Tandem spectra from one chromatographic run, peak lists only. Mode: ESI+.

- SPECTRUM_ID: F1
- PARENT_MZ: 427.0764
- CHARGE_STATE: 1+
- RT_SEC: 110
idx, mz, abundance
1, 427.0758, 15
2, 381.0730, 4
3, 351.0596, 13
4, 333.0499, 6
5, 321.0848, 6
6, 321.0492, 39
7, 297.0506, 4
8, 291.0379, 16
9, 279.0387, 65
10, 273.0281, 10
11, 265.0238, 15
12, 261.0280, 100
13, 243.0180, 19
14, 237.0292, 5
15, 219.0179, 10
16, 201.0074, 12
17, 189.0073, 12
18, 177.0074, 5
19, 170.9967, 5
20, 158.9968, 4

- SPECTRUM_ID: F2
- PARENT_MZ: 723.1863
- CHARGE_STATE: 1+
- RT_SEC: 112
idx, mz, abundance
1, 715.6781, 5
2, 657.8378, 4
3, 441.1496, 8
4, 441.0915, 100
5, 399.0806, 50
6, 381.0711, 44
7, 351.0610, 11
8, 333.0501, 8
9, 321.0494, 38
10, 291.0398, 16
11, 279.0377, 24
12, 266.9127, 5
13, 261.0278, 46
14, 172.0945, 5

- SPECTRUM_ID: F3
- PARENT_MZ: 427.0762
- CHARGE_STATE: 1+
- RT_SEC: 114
idx, mz, abundance
1, 427.0776, 20
2, 351.0609, 8
3, 333.0493, 7
4, 321.0504, 34
5, 309.0490, 6
6, 291.0396, 13
7, 280.3490, 4
8, 279.0388, 63
9, 273.0291, 7
10, 265.0246, 10
11, 261.0281, 100
12, 243.0179, 17
13, 219.0186, 11
14, 201.0083, 12
15, 189.0078, 9
16, 186.9987, 5
17, 170.9971, 7
18, 161.0138, 6
19, 158.9967, 8

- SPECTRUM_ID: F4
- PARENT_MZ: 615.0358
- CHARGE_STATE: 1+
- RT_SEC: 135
idx, mz, abundance
1, 423.0076, 100
2, 404.9974, 99
3, 386.9848, 13
4, 379.0187, 5
5, 361.0069, 21
6, 342.9971, 7
7, 337.0080, 22
8, 335.0281, 10
9, 318.9981, 11
10, 317.0177, 29
11, 299.0069, 8
12, 285.0122, 8
13, 275.0079, 7
14, 273.0266, 15
15, 267.0021, 94
16, 255.0178, 9
17, 248.9914, 74
18, 231.0174, 8
19, 230.9816, 6
20, 229.0387, 11
21, 223.0125, 42
22, 211.0271, 8
23, 205.0020, 46
24, 203.0228, 6
25, 186.9916, 19
26, 179.0225, 5
27, 163.0278, 4
28, 161.0121, 23
29, 143.0016, 11
30, 134.9965, 5
31, 116.9860, 7
32, 98.9759, 6

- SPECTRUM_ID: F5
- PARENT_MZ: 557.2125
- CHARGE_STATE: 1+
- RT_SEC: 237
idx, mz, abundance
1, 511.2072, 11
2, 389.1120, 4
3, 377.1118, 17
4, 371.1004, 5
5, 347.1005, 6
6, 339.0963, 51
7, 321.0853, 100
8, 311.1012, 9
9, 293.0912, 8
10, 219.0174, 5
11, 201.0071, 5
12, 186.9906, 9
13, 162.9916, 4

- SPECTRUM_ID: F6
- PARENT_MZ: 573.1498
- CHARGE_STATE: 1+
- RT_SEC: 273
idx, mz, abundance
1, 533.0820, 5
2, 527.1432, 100
3, 381.0697, 52
4, 366.8069, 5
5, 363.0598, 67
6, 345.0489, 22
7, 321.0953, 6
8, 245.0337, 18
9, 243.0169, 13
10, 237.0284, 13
11, 219.0175, 52
12, 203.0227, 22
13, 185.0123, 24
14, 177.0066, 36
15, 173.2059, 5
16, 161.1122, 5
17, 158.9964, 38
18, 98.9757, 5
19, 64.9013, 4

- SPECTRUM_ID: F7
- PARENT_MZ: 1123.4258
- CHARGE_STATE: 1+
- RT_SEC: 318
idx, mz, abundance
1, 369.1167, 10
2, 351.1073, 6
3, 207.0650, 100
4, 175.0386, 12

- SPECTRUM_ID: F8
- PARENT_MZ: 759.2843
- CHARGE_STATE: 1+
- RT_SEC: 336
idx, mz, abundance
1, 759.2823, 100
2, 745.8604, 12
3, 386.0457, 7
4, 242.9419, 6
5, 190.2185, 8
6, 184.0735, 18
7, 171.9341, 6
8, 98.1263, 6
9, 90.0362, 5
10, 82.8737, 6

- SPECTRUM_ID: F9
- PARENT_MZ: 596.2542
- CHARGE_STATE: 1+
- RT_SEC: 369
idx, mz, abundance
1, 223.0418, 5
2, 209.0799, 12
3, 193.0859, 100
4, 191.0701, 5
5, 181.0862, 13
6, 177.0548, 7
7, 165.0908, 9
8, 161.0596, 4
9, 149.0598, 6
10, 149.0233, 7
11, 133.0651, 7

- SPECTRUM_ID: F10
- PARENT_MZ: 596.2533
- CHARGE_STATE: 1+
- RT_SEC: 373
idx, mz, abundance
1, 452.4164, 5
2, 415.8935, 5
3, 336.6531, 5
4, 276.2363, 4
5, 250.9693, 5
6, 236.2986, 4
7, 223.0417, 7
8, 209.0809, 7
9, 193.0858, 100
10, 191.0709, 6
11, 181.0860, 11
12, 165.0902, 9
13, 149.0597, 7
14, 133.0650, 5
15, 57.0707, 4

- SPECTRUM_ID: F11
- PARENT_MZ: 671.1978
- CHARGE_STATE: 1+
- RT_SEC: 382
idx, mz, abundance
1, 642.7963, 6
2, 538.1265, 6
3, 509.1456, 11
4, 403.0995, 7
5, 361.0910, 22
6, 360.0831, 29
7, 359.0758, 100
8, 342.0730, 25
9, 341.0648, 50
10, 331.0837, 6
11, 329.0652, 21
12, 326.0415, 9
13, 323.0551, 24
14, 299.0559, 5
15, 183.0295, 19
16, 149.0603, 6

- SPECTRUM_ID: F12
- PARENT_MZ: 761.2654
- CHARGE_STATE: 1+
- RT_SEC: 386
idx, mz, abundance
1, 614.0489, 7
2, 599.2114, 27
3, 572.4788, 14
4, 547.6666, 6
5, 453.8353, 7
6, 347.0764, 100
7, 184.0736, 25
8, 179.0700, 5

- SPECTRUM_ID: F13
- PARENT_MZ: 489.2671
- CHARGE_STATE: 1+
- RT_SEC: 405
idx, mz, abundance
1, 341.1214, 5
2, 311.1094, 9
3, 283.1874, 12
4, 195.0989, 26
5, 165.0883, 100
6, 151.0727, 12

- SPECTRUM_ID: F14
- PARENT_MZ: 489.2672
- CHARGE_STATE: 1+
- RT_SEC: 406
idx, mz, abundance
1, 471.1817, 8
2, 323.0606, 7
3, 311.1104, 10
4, 283.1879, 17
5, 195.0990, 32
6, 165.0884, 100
7, 151.0722, 10
8, 146.1753, 7

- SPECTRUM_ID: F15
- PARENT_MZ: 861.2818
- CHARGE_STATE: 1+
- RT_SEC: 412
idx, mz, abundance
1, 783.9552, 5
2, 745.8238, 7
3, 703.8846, 5
4, 661.1359, 5
5, 635.4645, 5
6, 613.2277, 30
7, 535.7404, 4
8, 361.0916, 100
9, 354.6560, 4
10, 243.1066, 4

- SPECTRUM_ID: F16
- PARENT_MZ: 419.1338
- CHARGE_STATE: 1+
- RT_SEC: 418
idx, mz, abundance
1, 419.1338, 91
2, 345.0966, 100
3, 253.0777, 5
4, 156.1312, 5

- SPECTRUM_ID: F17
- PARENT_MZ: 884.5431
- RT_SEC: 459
idx, mz, abundance
1, 884.5432, 100
2, 866.5259, 4
3, 856.5447, 3
4, 852.5172, 6
5, 608.2581, 20
6, 607.2544, 21
7, 606.2462, 24
8, 605.2387, 30
9, 594.2778, 4
10, 593.2721, 4
11, 592.2638, 1
12, 579.2615, 2
13, 574.2186, 3
14, 573.2107, 1
15, 562.2530, 5
16, 548.2387, 12
17, 547.2333, 20
18, 546.2228, 2
19, 545.2186, 29
20, 534.2242, 8
21, 533.2162, 15
22, 530.2267, 3
23, 517.2214, 3
24, 506.2322, 1
25, 502.2325, 1
26, 474.2055, 3
27, 473.1965, 2

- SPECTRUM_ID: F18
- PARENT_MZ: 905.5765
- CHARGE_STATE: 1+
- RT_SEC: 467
idx, mz, abundance
1, 905.5768, 82
2, 627.2802, 100
3, 626.2728, 50
4, 625.2621, 4
5, 609.2655, 6
6, 567.2599, 51
7, 566.2521, 4
8, 553.2216, 8

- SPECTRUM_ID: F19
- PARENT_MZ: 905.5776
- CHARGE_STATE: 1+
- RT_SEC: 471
idx, mz, abundance
1, 905.5777, 72
2, 887.5618, 5
3, 627.2805, 100
4, 626.2726, 48
5, 625.2611, 5
6, 595.2531, 5
7, 567.2596, 55
8, 566.2505, 4

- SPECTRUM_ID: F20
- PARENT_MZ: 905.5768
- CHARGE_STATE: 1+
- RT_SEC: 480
idx, mz, abundance
1, 905.5776, 80
2, 627.2809, 100
3, 626.2715, 51
4, 609.2665, 4
5, 567.2594, 56

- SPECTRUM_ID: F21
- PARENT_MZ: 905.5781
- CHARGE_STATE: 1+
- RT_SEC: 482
idx, mz, abundance
1, 905.5779, 74
2, 627.2806, 100
3, 626.2723, 51
4, 595.2534, 5
5, 567.2599, 51
6, 566.2525, 4

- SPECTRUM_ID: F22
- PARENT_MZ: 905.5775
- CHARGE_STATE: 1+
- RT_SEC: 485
idx, mz, abundance
1, 905.5775, 81
2, 627.2809, 100
3, 626.2725, 47
4, 595.2562, 4
5, 567.2607, 54

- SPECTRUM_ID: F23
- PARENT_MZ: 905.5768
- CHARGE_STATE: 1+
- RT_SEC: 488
idx, mz, abundance
1, 905.5763, 74
2, 627.2803, 100
3, 626.2726, 44
4, 595.2545, 6
5, 567.2593, 59
6, 566.2462, 4
7, 553.2302, 4

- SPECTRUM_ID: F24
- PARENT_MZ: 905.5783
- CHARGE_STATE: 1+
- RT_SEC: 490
idx, mz, abundance
1, 905.5778, 81
2, 627.2805, 100
3, 626.2719, 39
4, 609.2634, 4
5, 595.2556, 6
6, 567.2603, 49

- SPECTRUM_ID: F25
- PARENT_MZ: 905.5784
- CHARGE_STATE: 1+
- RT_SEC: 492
idx, mz, abundance
1, 905.5771, 75
2, 627.2812, 100
3, 626.2724, 48
4, 595.2527, 7
5, 567.2604, 56

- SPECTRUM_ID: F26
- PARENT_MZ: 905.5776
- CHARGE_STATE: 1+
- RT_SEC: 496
idx, mz, abundance
1, 905.5765, 72
2, 627.2810, 100
3, 626.2720, 44
4, 609.2745, 4
5, 567.2599, 49
6, 553.2255, 5

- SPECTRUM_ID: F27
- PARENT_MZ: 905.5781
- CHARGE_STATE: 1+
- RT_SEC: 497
idx, mz, abundance
1, 905.5765, 72
2, 627.2812, 100
3, 626.2726, 45
4, 595.2524, 4
5, 567.2593, 50
6, 553.2269, 7

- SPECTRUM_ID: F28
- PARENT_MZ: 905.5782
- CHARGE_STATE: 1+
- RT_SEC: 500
idx, mz, abundance
1, 905.5773, 75
2, 627.2811, 100
3, 626.2732, 44
4, 595.2545, 5
5, 567.2607, 51
6, 553.2250, 5

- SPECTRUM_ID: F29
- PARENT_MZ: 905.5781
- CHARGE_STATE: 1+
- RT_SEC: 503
idx, mz, abundance
1, 905.5766, 70
2, 627.2808, 100
3, 626.2729, 42
4, 609.2718, 4
5, 595.2527, 4
6, 567.2599, 53

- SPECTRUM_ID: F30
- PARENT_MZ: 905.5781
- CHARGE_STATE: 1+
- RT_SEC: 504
idx, mz, abundance
1, 905.5779, 83
2, 627.2806, 100
3, 626.2727, 45
4, 595.2601, 4
5, 567.2601, 54
6, 553.2243, 6

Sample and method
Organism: Hechtia texensis
MS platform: Orbitrap Fusion
Study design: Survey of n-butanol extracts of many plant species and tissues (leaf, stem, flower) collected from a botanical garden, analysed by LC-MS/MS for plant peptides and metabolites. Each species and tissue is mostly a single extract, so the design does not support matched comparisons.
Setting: botanical garden, adult live plants
Material: leaf
Project: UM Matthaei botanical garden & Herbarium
